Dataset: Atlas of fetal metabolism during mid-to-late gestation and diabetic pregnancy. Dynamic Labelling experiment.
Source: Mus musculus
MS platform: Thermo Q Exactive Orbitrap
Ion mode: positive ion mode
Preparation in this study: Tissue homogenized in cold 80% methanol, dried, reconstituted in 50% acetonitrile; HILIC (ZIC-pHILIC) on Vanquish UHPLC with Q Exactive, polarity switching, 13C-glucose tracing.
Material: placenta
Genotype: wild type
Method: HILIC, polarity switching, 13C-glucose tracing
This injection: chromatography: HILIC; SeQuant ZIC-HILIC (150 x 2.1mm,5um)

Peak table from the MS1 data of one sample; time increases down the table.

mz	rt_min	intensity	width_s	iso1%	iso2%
170.0807	12.65	2.4e3	24	-	-
112.0757	12.71	1.1e4	163	-	-
185.1530	12.71	3.5e3	109	-	-
378.8992	12.71	3.4e3	72	-	-
206.1513	12.76	5.4e4	23	21	-
212.0806	12.76	1.4e4	143	-	-
297.0397	12.87	2.6e4	40	-	-
189.0809	12.87	9.5e3	20	-	-
307.0497	12.87	8.9e3	20	-	-
202.6464	12.87	8.4e3	17	-	-
425.0190	12.87	6.9e3	23	-	-
85.0651	12.87	6.7e3	33	-	-
212.1270	12.87	6.3e3	37	-	-
280.0954	12.87	4.8e3	304	-	-
212.0736	12.87	4.2e3	64	-	-
166.0859	12.87	3.0e3	17	-	-
185.0681	12.92	6.5e4	16	-	-
212.0860	12.92	4.6e4	33	-	-
207.0499	12.92	4.3e4	23	-	-
112.0757	12.92	3.4e4	23	-	-
101.1074	12.92	3.4e4	23	-	-
311.0339	12.92	2.6e4	23	-	-
315.1989	12.92	2.4e4	16	-	-
212.0807	12.92	2.1e4	30	-	-
479.1209	12.92	2.0e4	20	-	-
417.1209	12.92	1.8e4	16	-	-
423.1809	12.92	1.8e4	23	-	-
293.2169	12.92	1.8e4	16	-	-
337.1806	12.92	1.4e4	16	-	-
184.0896	12.92	1.4e4	23	-	-
567.2421	12.92	1.4e4	13	-	-
585.2076	12.92	1.3e4	13	-	-
289.0521	12.92	1.3e4	20	-	-
152.0675	12.92	1.2e4	23	-	-
603.2304	12.92	1.1e4	13	-	-
111.0917	12.92	1.0e4	27	-	-
553.1130	12.92	9.5e3	20	-	-
273.0673	12.92	8.9e3	20	-	-
570.2486	12.92	8.8e3	13	-	-
413.1622	12.92	8.1e3	13	-	-
435.1439	12.92	7.9e3	13	-	-
144.9926	12.92	7.7e3	74	-	-
505.1179	12.92	7.1e3	23	-	-
285.0680	12.92	6.9e3	20	-	-
389.0109	12.92	6.9e3	20	-	-
424.1446	12.92	6.0e3	26	-	-
445.1181	12.92	5.2e3	17	-	-
481.0137	12.92	4.6e3	23	-	-
258.1089	12.92	4.0e3	20	-	-
173.1361	12.92	4.0e3	214	-	-
151.0858	12.92	3.9e3	109	-	-
235.0741	12.92	3.4e3	27	-	-
313.0134	12.92	2.9e3	30	-	-
148.1094	12.98	6.0e4	20	-	-
95.0606	12.98	5.7e4	873	9	-
147.1062	12.98	5.3e4	20	-	-
147.1186	12.98	4.4e4	20	-	-
402.1627	12.98	4.1e4	20	15	-
399.1548	12.98	4.1e4	20	-	-
130.0808	12.98	3.2e4	20	-	-
236.0719	12.98	2.5e4	94	-	-
147.1044	12.98	2.2e4	20	-	-
465.1263	12.98	2.0e4	23	-	-
363.0449	12.98	1.2e4	30	-	-
252.0474	12.98	1.2e4	43	-	-
251.0535	12.98	1.2e4	47	-	-
375.1359	12.98	1.1e4	16	-	-
709.9323	12.98	1.1e4	20	-	-
147.1025	12.98	1.1e4	20	-	-
169.0862	12.98	1.0e4	26	-	-
207.0915	12.98	1.0e4	20	-	-
247.0421	12.98	9.4e3	30	-	-
212.1109	12.98	8.0e3	83	-	-
170.0912	12.98	7.6e3	13	-	-
212.1138	12.98	7.1e3	30	-	-
633.2124	12.98	6.3e3	16	-	-
289.0267	12.98	5.5e3	27	-	-
501.1021	12.98	5.4e3	23	-	-
443.1439	12.98	4.9e3	17	-	-
212.1274	12.98	4.5e3	27	-	-
225.0891	12.98	4.4e3	17	-	-
292.0342	12.98	4.3e3	37	-	-
388.2525	12.98	3.8e3	40	-	-
202.1065	12.98	2.8e3	36	-	-
128.0703	13.04	3.3e4	46	-	-
214.6461	13.04	2.8e4	20	22	-
385.0269	13.04	1.6e4	30	-	-
502.9960	13.04	9.9e3	30	-	-
230.2467	13.04	9.0e3	298	-	-
445.1628	13.04	8.9e3	50	-	-
113.0902	13.04	7.7e3	83	-	-
229.0732	13.04	7.6e3	23	-	-
571.0900	13.04	5.2e3	23	-	-
99.0918	13.04	4.3e3	33	-	-
236.0803	13.04	4.1e3	50	-	-
133.0856	13.04	3.4e3	40	-	-
183.1374	13.04	3.4e3	40	-	-
141.1018	13.04	3.1e3	139	-	-
337.0317	13.09	1.9e4	40	-	-
333.0158	13.09	8.9e3	33	-	-
709.7874	13.09	7.0e3	33	-	-
249.0342	13.09	5.6e3	27	-	-
215.1017	13.09	4.8e3	63	-	-
115.0501	13.09	4.0e3	43	-	-
354.9979	13.15	6.4e3	40	-	-
314.1779	13.15	3.4e3	71	-	-
403.0033	13.20	8.4e3	47	-	-
204.1335	13.20	5.3e3	13	-	-
124.1119	13.20	3.2e3	13	-	-
83.0859	13.26	3.3e3	424	-	-
153.1017	13.26	2.9e3	33	-	-
369.2479	13.31	1.7e4	23	-	-
126.0547	13.31	3.9e3	104	-	-
194.0977	13.31	3.0e3	14	-	-
185.1278	13.37	1.9e4	23	-	-
244.9317	13.37	1.1e4	372	-	-
70.0644	13.37	6.4e3	23	-	-
179.1278	13.43	6.4e4	27	16	-
357.2479	13.43	5.7e4	23	17	-
175.1089	13.43	5.5e4	26	-	-
174.1233	13.43	1.5e4	23	-	-
226.9035	13.43	1.3e4	126	-	-
164.9200	13.43	4.9e3	246	-	-
274.9927	13.43	3.3e3	27	-	-
246.9206	13.43	3.0e3	23	-	-
186.9113	13.48	2.1e4	150	-	-
146.1647	13.48	1.5e4	778	-	-
175.1059	13.48	1.4e4	17	-	-
250.8908	13.48	9.3e3	174	-	-
184.9192	13.48	6.3e3	63	-	-
266.8957	13.48	4.9e3	130	-	-
404.8570	13.48	4.7e3	180	-	-
193.0015	13.48	4.5e3	53	-	-
187.1069	13.48	4.4e3	30	-	-
181.1579	13.48	4.0e3	20	-	-
207.9713	13.48	3.0e3	23	-	-
130.0972	13.54	7.9e4	27	7	-
386.2050	13.54	6.8e4	23	15	-
219.0819	13.54	6.6e4	23	7	-
157.1079	13.54	3.1e4	23	-	-
168.9455	13.54	2.7e4	217	-	-
179.0894	13.54	2.2e4	20	-	-
219.1079	13.54	2.1e4	23	-	-
70.0649	13.54	1.8e4	23	-	-
325.0454	13.54	1.0e4	13	-	-
180.0734	13.54	8.4e3	17	-	-
213.0740	13.54	8.3e3	20	-	-
259.0743	13.54	8.2e3	23	-	-
260.1706	13.54	8.2e3	20	-	-
235.0559	13.54	7.3e3	17	-	-
362.0213	13.54	7.0e3	87	-	-
185.1530	13.54	4.5e3	27	-	-
137.0647	13.54	4.4e3	30	-	-
160.9009	13.54	4.4e3	156	-	-
186.1848	13.54	3.3e3	33	-	-
140.0813	13.54	3.2e3	23	-	-
242.8774	13.54	3.1e3	77	-	-
175.1308	13.59	1.7e4	23	-	-
114.1024	13.59	1.5e4	23	-	-
241.0636	13.59	1.0e4	20	-	-
175.1435	13.59	7.8e3	30	-	-
180.9033	13.59	7.6e3	36	-	-
253.0951	13.59	7.4e3	26	-	-
300.8836	13.59	6.2e3	174	-	-
365.0376	13.59	5.3e3	13	-	-
131.1288	13.59	4.7e3	20	-	-
135.1164	13.59	4.6e3	40	-	-
240.9174	13.59	4.2e3	23	-	-
157.1218	13.59	4.1e3	121	-	-
175.1379	13.59	4.1e3	17	-	-
204.0857	13.59	2.7e3	30	-	-
144.9270	13.64	5.7e4	250	-	-
215.0760	13.64	6.8e3	199	-	-
265.9171	13.64	4.3e3	36	-	-
184.8883	13.64	4.2e3	163	-	-
185.9898	13.64	3.4e3	23	-	-
158.0885	13.64	3.4e3	17	-	-
354.2085	13.64	2.9e3	60	-	-
340.8805	13.70	1.7e4	90	-	-
266.9134	13.70	9.9e3	227	-	-
382.8749	13.70	7.6e3	190	-	-
366.8717	13.70	6.7e3	80	-	-
290.8827	13.70	6.5e3	103	-	-
202.8850	13.70	5.6e3	53	-	-
264.8880	13.70	5.4e3	100	-	-
369.0214	13.70	4.1e3	107	-	-
186.2211	13.70	3.6e3	63	-	-
332.1838	13.70	3.6e3	137	-	-
103.0867	13.70	3.3e3	53	-	-
130.9574	13.70	2.9e3	33	-	-
104.1019	13.76	3.4e4	23	-	-
104.1127	13.76	2.0e4	27	-	-
202.9329	13.76	5.9e3	126	-	-
317.9956	13.76	5.5e3	167	-	-
80.0498	13.76	5.5e3	782	-	-
256.0578	13.76	5.5e3	273	-	-
300.2002	13.76	3.4e3	30	-	-
104.0958	13.81	1.9e4	20	-	-
112.1078	13.81	8.1e3	33	-	-
128.0815	13.81	5.3e3	246	-	-
146.9251	13.81	5.3e3	180	-	-
380.8721	13.81	5.2e3	83	-	-
318.8986	13.81	4.6e3	60	-	-
357.9877	13.81	4.3e3	183	-	-
246.9207	13.81	4.1e3	83	-	-
99.0806	13.81	4.0e3	73	-	-
78.0133	13.81	3.7e3	20	-	-
339.3432	13.81	3.6e3	33	-	-
236.9968	13.81	3.2e3	33	-	-
346.8794	13.81	2.9e3	83	-	-
105.1040	13.86	5.7e4	23	-	-
151.6250	13.86	1.2e4	23	-	-
296.0503	13.86	1.0e4	220	-	-
454.8669	13.86	6.5e3	20	-	-
396.9143	13.86	5.0e3	398	-	-
544.8034	13.86	4.9e3	23	-	-
148.1158	13.86	4.8e3	53	-	-
118.0684	13.86	4.7e3	319	-	-
256.2623	13.86	4.5e3	240	-	-
466.8276	13.86	3.0e3	23	-	-
96.0447	13.86	3.0e3	46	-	-
98.0713	13.86	2.7e3	23	-	-
234.9168	13.92	5.0e4	207	-	-
274.9091	13.92	2.9e4	180	-	-
109.1012	13.92	2.7e4	814	-	-
104.1186	13.92	1.9e4	23	-	-
104.1137	13.92	1.4e4	27	-	-
344.8900	13.92	6.4e3	107	-	-
709.7867	13.92	5.4e3	27	-	-
326.8798	13.92	4.9e3	123	-	-
446.8430	13.92	4.8e3	60	-	-
178.9554	13.92	3.7e3	40	-	-
115.0500	13.92	3.5e3	20	-	-
172.1689	13.92	3.4e3	167	-	-
230.9153	13.92	3.3e3	33	-	-
252.0241	13.98	1.1e4	217	-	-
452.3189	14.03	3.4e3	33	-	-
101.0791	14.03	2.8e3	177	-	-
709.9314	14.09	4.9e3	73	-	-
212.1137	14.09	3.2e3	30	-	-
111.0917	14.09	2.9e3	47	-	-
110.0965	14.14	3.8e3	190	-	-
399.1426	14.14	3.6e3	273	-	-
133.0856	14.14	3.2e3	17	-	-
126.0540	14.20	3.4e3	63	-	-
140.1066	14.20	3.3e3	147	-	-
94.0653	14.31	5.3e3	588	-	-
194.0976	14.31	3.5e3	27	-	-
165.0905	14.31	3.2e3	30	-	-
502.8025	14.31	2.7e3	43	-	-
382.8441	14.31	2.6e3	43	-	-
153.0653	14.31	2.2e3	27	-	-
247.1775	14.36	7.1e3	23	-	-
195.1374	14.36	3.0e3	110	-	-
191.1634	14.36	2.7e3	63	-	-
139.0862	14.36	2.1e3	23	-	-
189.1419	14.42	1.6e4	30	-	-
123.5940	14.42	1.1e4	20	-	-
268.1618	14.42	9.1e3	20	-	-
112.1079	14.42	7.4e3	40	-	-
290.1697	14.42	5.2e3	23	-	-
476.8495	14.42	3.7e3	240	-	-
229.1536	14.42	3.3e3	17	-	-
199.0955	14.42	3.3e3	30	-	-
253.1786	14.42	2.9e3	33	-	-
189.1242	14.48	2.4e4	17	-	-
172.1074	14.48	2.1e4	23	-	-
404.1732	14.48	1.7e4	36	-	-
233.0974	14.48	1.1e4	20	-	-
189.1215	14.48	7.5e3	17	-	-
233.1234	14.48	6.5e3	17	-	-
212.0762	14.48	5.9e3	100	-	-
234.1327	14.48	5.4e3	518	-	-
322.9087	14.48	4.8e3	243	-	-
134.1172	14.48	4.2e3	17	-	-
253.1655	14.48	3.8e3	23	-	-
114.1187	14.48	3.2e3	147	-	-
96.0891	14.48	3.1e3	40	-	-
198.1231	14.48	3.0e3	43	-	-
182.1171	14.48	3.0e3	63	-	-
206.0663	14.48	3.0e3	123	-	-
151.0498	14.48	2.5e3	20	-	-
255.2305	14.48	2.4e3	30	-	-
190.1311	14.53	5.0e4	23	-	-
211.1160	14.53	2.8e4	20	-	-
400.2211	14.53	1.8e4	30	-	-
126.1023	14.53	7.3e3	33	-	-
140.9586	14.53	6.4e3	63	-	-
218.9356	14.53	5.1e3	217	-	-
212.1636	14.53	3.8e3	250	-	-
143.0698	14.53	3.6e3	33	-	-
292.8749	14.53	3.0e3	56	-	-
292.0342	14.53	3.0e3	50	-	-
73.0642	14.53	2.8e3	23	-	-
170.0808	14.53	2.7e3	30	-	-
153.1017	14.53	2.7e3	87	-	-
151.0862	14.53	2.6e3	70	-	-
144.1127	14.59	7.4e4	27	6	-
251.1591	14.59	6.3e4	23	-	-
257.1791	14.59	1.6e4	27	-	-
233.1486	14.59	7.0e3	30	-	-
278.9018	14.59	6.1e3	293	-	-
243.9355	14.59	3.3e3	63	-	-
188.1278	14.59	3.3e3	173	-	-
87.0443	14.59	3.2e3	80	-	-
304.8982	14.64	9.7e3	313	-	-
122.0711	14.64	8.4e3	40	-	-
112.1163	14.64	7.4e3	43	-	-
139.1225	14.64	3.3e3	127	-	-
234.0882	14.64	3.3e3	73	-	-
130.1223	14.64	3.2e3	97	-	-
303.9018	14.64	2.8e3	47	-	-
113.1184	14.64	2.4e3	50	-	-
265.1106	14.70	1.1e4	43	-	-
209.1533	14.70	2.3e3	53	-	-
213.1226	14.75	3.9e3	332	-	-
388.2522	14.81	2.6e3	63	-	-
231.1333	14.81	2.3e3	20	-	-
199.0957	14.86	3.2e3	157	-	-
120.0554	14.86	2.6e3	26	-	-
144.0473	14.86	2.3e3	30	-	-
139.0861	14.86	2.2e3	27	-	-
98.0714	14.86	2.2e3	23	-	-
252.1622	14.92	2.4e4	36	18	-
240.9175	14.92	3.7e3	140	-	-
136.1117	14.92	2.7e3	64	-	-
197.1165	14.92	2.5e3	23	-	-
212.0807	14.98	1.2e4	94	-	-
103.0867	14.98	3.5e3	46	-	-
148.0600	14.98	3.1e3	167	-	-
370.1844	14.98	2.4e3	20	-	-
452.3193	14.98	2.2e3	50	-	-
663.9648	14.98	1.9e3	16	-	-
240.1697	15.03	3.0e3	133	-	-
168.1015	15.03	2.5e3	43	-	-
209.0592	15.08	3.3e3	96	-	-
203.0520	15.08	3.0e3	70	-	-
158.0960	15.08	2.8e3	87	-	-
126.0660	15.08	2.3e3	27	-	-
212.0714	15.14	3.3e3	33	-	-
171.1005	15.14	3.1e3	40	-	-
99.0442	15.14	3.1e3	50	-	-
152.0701	15.14	2.9e3	87	-	-
313.9819	15.14	2.9e3	84	-	-
137.0647	15.14	2.9e3	137	-	-
105.0699	15.14	2.5e3	47	-	-
120.0806	15.25	2.2e3	30	-	-
382.8443	15.31	2.7e3	40	-	-
187.0960	15.37	2.5e3	53	-	-
133.0856	15.42	3.0e3	94	-	-
158.6204	15.47	4.0e3	13	-	-
111.0917	15.47	2.8e3	16	-	-
166.0857	15.53	3.1e3	114	-	-
663.9648	15.53	2.6e3	20	-	-
271.2255	15.53	2.6e3	70	-	-
179.1061	15.53	2.5e3	23	-	-
124.0867	15.53	2.3e3	53	-	-
194.1382	15.59	2.3e4	27	-	-
193.1580	15.59	3.5e3	200	-	-
115.0865	15.59	3.0e3	84	-	-
138.0909	15.59	2.9e3	64	-	-
303.9019	15.59	2.5e3	34	-	-
356.8902	15.59	2.5e3	16	-	-
98.0714	15.59	2.1e3	20	-	-
422.8368	15.59	2.1e3	21	-	-
213.1103	15.59	2.0e3	31	-	-
112.1081	15.64	6.5e3	120	-	-
544.8030	15.64	3.2e3	87	-	-
294.2050	15.64	2.7e3	60	-	-
230.9156	15.64	2.6e3	47	-	-
149.1320	15.64	2.5e3	17	-	-
154.1221	15.64	2.0e3	34	-	-
126.0540	15.70	3.4e3	60	-	-
262.1425	15.70	2.5e3	34	-	-
110.1045	15.70	2.5e3	90	-	-
188.0913	15.70	1.9e3	34	-	-
171.1200	15.76	3.0e3	67	-	-
178.9857	15.76	2.7e3	47	-	-
250.9992	15.76	2.6e3	47	-	-
155.0810	15.76	2.5e3	50	-	-
134.0809	15.81	2.1e3	47	-	-
136.1117	15.87	2.5e3	17	-	-
139.0862	15.87	2.3e3	50	-	-
78.9560	15.87	2.2e3	34	-	-
460.8209	15.93	5.8e3	397	-	-
421.1713	15.93	4.4e3	394	-	-
213.1838	15.93	2.6e3	54	-	-
96.0891	15.93	2.6e3	50	-	-
202.1066	15.93	2.5e3	50	-	-
436.8569	15.93	2.4e3	37	-	-
131.0812	15.93	2.3e3	24	-	-
265.9174	15.93	2.3e3	20	-	-
177.1017	15.98	1.5e4	67	-	-
88.0218	15.98	2.7e3	50	-	-
316.1868	16.09	4.8e3	348	-	-
227.2000	16.09	3.0e3	137	-	-
438.8820	16.15	2.8e3	40	-	-
243.9355	16.15	2.5e3	57	-	-
212.0805	16.21	1.1e4	37	-	-
209.1533	16.21	2.5e3	47	-	-
